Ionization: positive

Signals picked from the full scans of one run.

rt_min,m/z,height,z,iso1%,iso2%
16.42,659.625,2.6e1,-,-,-
16.42,745.711,1.8e1,-,-,-
16.42,613.192,1.8e1,-,-,-
16.43,273.174,2.9e1,-,-,-
16.43,600.555,2.5e1,-,-,-
16.43,656.603,2.1e1,-,-,-
16.43,182.969,2.1e1,-,-,-
16.43,625.656,1.5e1,-,-,-
16.43,485.499,1.1e1,-,-,-
16.43,223.996,1.1e1,-,-,-
16.44,550.538,4.3e1,-,-,-
16.44,621.613,3.4e1,-,-,-
16.44,666.698,3.2e1,-,-,-
16.44,712.653,1.6e1,-,-,-
16.44,752.722,1.2e1,-,-,-
16.45,611.204,4.4e1,-,-,-
16.45,610.624,3.3e1,-,-,-
16.45,638.679,2.7e1,-,-,-
16.45,571.497,2.3e1,-,-,-
16.45,682.716,1.1e1,-,-,-
16.45,113.015,8.1e0,-,-,-
16.46,559.517,1.6e1,-,-,-
16.46,536.515,3.9e1,-,-,-
16.46,596.616,3.4e1,-,-,-
16.46,927.242,1.8e1,-,-,-
16.46,141.968,1.5e1,-,-,-
16.47,546.503,1.8e1,-,-,-
16.47,482.840,8.1e0,-,-,-
16.48,619.595,3.7e1,-,-,-
16.48,662.660,3.3e1,-,-,-
16.48,510.491,2.4e1,-,-,-
16.48,715.216,1.6e1,-,-,-
16.48,514.547,1.3e1,-,-,-
16.48,186.982,1.1e1,-,-,-
16.49,622.636,4.0e1,-,-,-
16.49,522.501,3.1e1,-,-,-
16.49,526.540,2.7e1,-,-,-
16.49,537.508,2.0e1,-,-,-
16.49,508.492,2.0e1,-,-,-
16.50,632.618,3.9e1,-,-,-
16.50,577.556,2.8e1,-,-,-
16.50,574.544,2.3e1,-,-,-
16.50,443.346,1.5e1,-,-,-
16.50,265.971,9.1e0,-,-,-
16.51,604.584,4.3e1,-,-,-
16.51,660.659,3.4e1,-,-,-
16.51,103.961,2.8e1,-,-,-
16.51,496.485,2.4e1,-,-,-
16.51,674.662,2.1e1,-,-,-
16.51,553.558,2.0e1,-,-,-
16.51,526.428,1.3e1,-,-,-
16.51,703.714,1.1e1,-,-,-
16.51,338.356,4.4e1,-,-,-
16.51,602.577,3.9e1,-,-,-
16.51,590.570,3.9e1,-,-,-
16.51,650.672,3.7e1,-,-,-
16.51,562.539,3.2e1,-,-,-
16.51,549.523,2.2e1,-,-,-
16.51,521.494,1.6e1,-,-,-
16.51,710.682,1.6e1,-,-,-
16.51,124.089,1.4e1,-,-,-
16.51,487.354,1.3e1,-,-,-
16.51,142.995,1.1e1,-,-,-
16.52,324.337,3.2e1,-,-,-
16.52,482.473,2.2e1,-,-,-
16.52,498.514,2.1e1,-,-,-
16.52,170.101,1.7e1,-,-,-
16.52,528.555,1.4e1,-,-,-
16.52,619.452,7.2e0,-,-,-
16.53,534.508,2.5e1,-,-,-
16.53,145.958,1.1e1,-,-,-
16.53,157.089,1.0e1,-,-,-
16.54,630.585,3.2e1,-,-,-
16.54,601.536,2.0e1,-,-,-
16.54,571.496,1.4e1,-,-,-
16.54,468.430,1.0e1,-,-,-
16.54,142.102,1.0e1,-,-,-
16.54,228.210,7.1e0,-,-,-
16.55,607.599,3.7e1,-,-,-
16.55,536.532,2.9e1,-,-,-
16.55,658.655,2.5e1,-,-,-
16.55,561.521,2.2e1,-,-,-
16.55,243.896,1.9e1,-,-,-
16.55,506.484,1.5e1,-,-,-
16.55,479.419,5.1e0,-,-,-
16.56,644.606,4.2e1,-,-,-
16.56,632.608,4.0e1,-,-,-
16.56,524.525,2.8e1,-,-,-
16.56,605.591,2.6e1,-,-,-
16.56,500.533,1.1e1,-,-,-
16.57,624.642,3.6e1,-,-,-
16.57,575.531,2.5e1,-,-,-
16.57,510.514,2.3e1,-,-,-
16.57,129.995,1.4e1,-,-,-
16.57,466.418,8.1e0,-,-,-
16.57,552.551,4.5e1,1,58,-
16.57,596.602,3.4e1,-,-,-
16.57,217.115,2.0e1,-,-,-
16.57,541.549,1.8e1,-,-,-
16.57,681.638,1.3e1,-,-,-
